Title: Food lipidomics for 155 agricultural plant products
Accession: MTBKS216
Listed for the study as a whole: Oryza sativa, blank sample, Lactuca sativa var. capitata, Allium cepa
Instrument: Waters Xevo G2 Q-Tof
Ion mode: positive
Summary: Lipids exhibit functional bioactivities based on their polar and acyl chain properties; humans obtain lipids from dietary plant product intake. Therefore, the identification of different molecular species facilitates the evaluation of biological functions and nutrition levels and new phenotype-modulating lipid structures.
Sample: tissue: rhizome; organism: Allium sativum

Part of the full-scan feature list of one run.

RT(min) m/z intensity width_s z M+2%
1.87 139.0489 2.5e2 2 - -
1.88 147.9313 9.1e2 15 - -
1.89 255.2354 2.4e2 3 - -
1.89 149.9263 6.8e2 3 - -
1.89 182.9848 2.9e2 6 - -
1.90 188.9591 8.0e2 10 - -
1.90 216.0289 3.0e2 2 - -
1.90 520.3305 5.1e2 2 - -
1.91 344.3117 3.8e2 2 - -
1.91 169.1339 2.6e2 3 - -
1.92 199.1660 5.0e2 2 - -
1.92 522.3491 5.0e2 2 - -
1.93 170.1312 5.2e2 2 - -
1.93 172.9555 2.8e2 2 - -
1.93 521.3506 3.4e2 2 - -
1.94 522.3597 4.9e2 2 - -
1.94 353.2667 4.4e2 2 - -
1.94 363.3117 4.1e2 3 - -
1.95 147.9342 8.1e2 4 - -
1.96 241.2114 2.7e2 1 - -
1.96 455.2998 3.5e2 2 - -
1.96 319.2803 5.2e2 3 - -
1.96 128.1067 5.1e2 1 - -
1.96 155.9768 2.4e2 1 - -
1.97 190.9505 4.2e2 2 - -
1.97 129.1046 2.6e2 1 - -
1.98 300.2878 4.0e2 2 - -
1.98 149.0217 2.6e2 2 - -
1.99 149.9347 6.3e2 2 - -
1.99 197.0032 3.0e2 4 - -
1.99 353.2696 9.1e2 3 - -
1.99 523.3533 4.2e2 4 - -
1.99 354.2725 3.7e2 3 - -
2.00 188.9545 6.9e2 2 - -
2.01 139.1170 2.4e2 2 - -
2.02 149.9316 8.0e2 5 - -
2.02 275.2583 5.0e2 1 1 -
2.02 199.1683 4.6e2 4 - -
2.02 353.2627 4.5e2 2 - -
2.02 300.2850 3.2e2 2 - -
2.02 149.0245 4.6e2 2 - -
2.02 155.9699 2.8e2 2 - -
2.03 391.2893 2.8e2 2 - -
2.04 300.2915 3.4e2 1 - -
2.04 171.1483 7.7e2 13 - -
2.04 151.1236 2.3e2 6 - -
2.06 674.4448 5.0e2 2 - -
2.06 182.9847 2.5e2 2 - -
2.06 207.1591 5.1e2 2 - -
2.06 301.2233 4.0e2 4 - -
2.06 282.2778 3.2e2 1 - -
2.06 227.2046 2.7e2 3 - -
2.08 188.9601 7.4e2 4 - -
2.08 480.3002 2.5e2 3 - -
2.08 480.3211 2.4e2 3 - -
2.08 170.1315 4.2e2 2 - -
2.08 324.2889 2.5e2 5 - -
2.08 169.1322 2.4e2 2 - -
2.09 241.2122 2.5e2 2 - -
2.09 170.1272 6.3e2 2 - -
2.09 285.2203 2.8e2 2 - -
2.10 199.1719 4.7e2 4 - -
2.10 336.3278 9.0e2 3 1 -
2.10 674.4296 5.7e2 6 - -
2.10 182.9828 2.8e2 2 - -
2.11 190.9530 5.1e2 3 - -
2.11 219.1738 2.3e2 3 - -
2.11 155.9761 2.9e2 2 - -
2.12 255.2330 3.6e2 2 - -
2.12 496.3427 3.5e2 3 - -
2.12 674.4056 3.3e2 3 - -
2.12 197.0006 3.5e2 3 - -
2.12 169.1302 3.0e2 2 - -
2.12 391.2820 2.6e2 4 - -
2.13 312.3645 7.2e2 4 - -
2.15 311.1596 2.6e2 4 - -
2.17 624.4382 7.1e2 4 1 -
2.17 691.2415 3.8e2 5 - -
2.17 693.2384 3.7e2 4 - -
2.17 567.4619 3.2e2 4 - -
2.17 656.2872 2.4e2 3 - -
2.17 185.1529 2.3e2 9 - -
2.18 567.2412 2.3e2 3 - -
2.19 196.9986 3.0e2 4 - -
2.20 566.5093 5.6e2 5 - -
2.20 182.9819 3.5e2 3 - -
2.22 171.1482 5.1e2 7 - -
2.25 301.2275 2.6e2 3 - -
2.25 300.2940 2.9e2 9 - -
2.26 197.0010 6.8e2 4 - -
2.29 245.2282 8.4e2 5 - -
2.29 185.1140 4.8e2 4 - -
2.29 149.9341 4.2e2 2 - -
2.29 245.1763 3.8e2 4 - -
2.29 332.2760 3.7e2 4 - -
2.29 185.1265 3.4e2 4 - -
2.30 346.2936 5.8e2 4 - -
2.33 650.4346 4.5e2 5 - -
2.33 241.2133 2.6e2 4 - -
2.33 183.1456 2.5e2 5 - -
2.34 199.1705 3.1e2 7 - -
2.34 149.0278 2.6e2 1 - -
2.34 352.3169 2.3e2 2 - -
2.35 182.9876 2.8e2 7 - -
2.35 184.0766 2.5e2 2 - -
2.35 217.1047 2.4e2 2 - -
2.36 391.2870 3.0e2 2 - -
2.37 188.9578 8.4e2 2 - -
2.38 190.9544 8.0e2 2 - -
2.38 149.9321 7.7e2 7 - -
2.38 169.1334 4.1e2 9 - -
2.38 301.2127 4.0e2 3 - -
2.38 285.2241 3.4e2 1 - -
2.39 568.3836 4.4e2 2 - -
2.39 207.1598 2.9e2 1 - -
2.39 183.1533 2.8e2 2 - -
2.39 714.4700 2.4e2 2 - -
2.39 650.4469 2.7e2 1 - -
2.40 581.4140 3.7e2 3 - -
2.41 188.9612 9.1e2 2 - -
2.41 190.9586 8.5e2 6 - -
2.41 149.0248 3.7e2 3 - -
2.41 300.2968 2.3e2 2 - -
2.42 169.1373 3.1e2 2 - -
2.42 128.1088 4.9e2 2 - -
2.43 279.0970 2.4e2 2 - -
2.45 580.3847 4.4e2 2 - -
2.45 183.1509 3.5e2 2 - -
2.45 241.2183 2.4e2 2 - -
2.46 580.3949 3.5e2 2 - -
2.47 371.1034 3.9e2 1 - -
2.47 169.1370 4.3e2 2 - -
2.47 301.2146 2.7e2 3 - -
2.49 285.2161 3.2e2 5 - -
2.49 313.2771 4.2e2 3 - -
2.49 353.2640 3.3e2 2 - -
2.49 265.2481 2.7e2 2 - -
2.49 300.2850 2.4e2 1 - -
2.50 170.1288 5.7e2 3 - -
2.50 169.1321 4.2e2 3 - -
2.50 354.3323 3.1e2 4 - -
2.50 128.1089 3.0e2 3 - -
2.50 391.2864 3.9e2 3 - -
2.50 207.1612 2.9e2 2 - -
2.51 567.3808 7.0e2 3 - -
2.51 271.2746 6.6e2 2 - -
2.51 602.4238 3.6e2 3 - -
2.51 197.0023 5.1e2 2 - -
2.51 371.1025 3.5e2 2 - -
2.51 331.2813 3.0e2 3 - -
2.52 149.0228 3.4e2 4 - -
2.52 470.9234 2.3e2 2 - -
2.53 183.1468 2.7e2 3 - -
2.54 371.0986 2.5e2 3 - -
2.54 182.9863 2.4e2 2 - -
2.54 139.1192 2.4e2 2 - -
2.55 567.3736 5.2e2 1 - -
2.56 190.9582 7.8e2 6 - -
2.56 213.1819 3.0e2 1 - -
2.56 301.2211 2.4e2 2 - -
2.57 149.9308 8.8e2 4 - -
2.57 601.4119 6.5e2 2 - -
2.57 207.1535 2.5e2 3 - -
2.57 567.3864 5.9e2 3 - -
2.57 129.1011 2.6e2 3 - -
2.59 594.4103 3.4e2 2 - -
2.59 357.2960 2.5e2 4 - -
2.60 147.9316 8.9e2 13 - -
2.60 271.2717 6.4e2 5 - -
2.60 155.1171 2.9e2 2 - -
2.61 190.9573 7.7e2 3 - -
2.62 149.0223 3.4e2 2 - -
2.63 171.1493 6.8e2 23 - -
2.63 313.2697 3.9e2 2 - -
2.63 169.1383 2.5e2 4 - -
2.64 271.2753 6.3e2 2 1 -
2.65 567.3810 5.1e2 3 - -
2.65 219.1706 2.8e2 1 - -
2.65 210.1309 2.5e2 3 - -
2.65 566.3947 7.0e2 2 - -
2.65 328.3220 4.6e2 3 - -
2.65 329.3239 3.2e2 2 - -
2.66 391.2820 4.1e2 2 - -
2.66 281.2051 3.6e2 3 - -
2.67 301.2168 3.3e2 2 - -
2.68 281.2115 3.2e2 4 - -
2.68 147.9363 6.2e2 2 - -
2.68 197.0032 2.3e2 3 - -
2.68 149.9241 4.6e2 2 - -
2.69 207.1573 3.3e2 3 - -
2.69 271.2812 3.2e2 2 - -
2.70 147.9336 8.0e2 4 - -
2.70 149.0254 4.0e2 2 - -
2.70 217.1095 2.9e2 2 - -
2.70 137.0972 2.6e2 1 - -
2.70 198.1876 2.3e2 3 - -
2.71 601.4128 7.5e2 2 - -
2.71 190.9559 7.3e2 5 - -
2.71 567.3884 4.1e2 3 - -
2.71 193.1555 4.1e2 3 - -
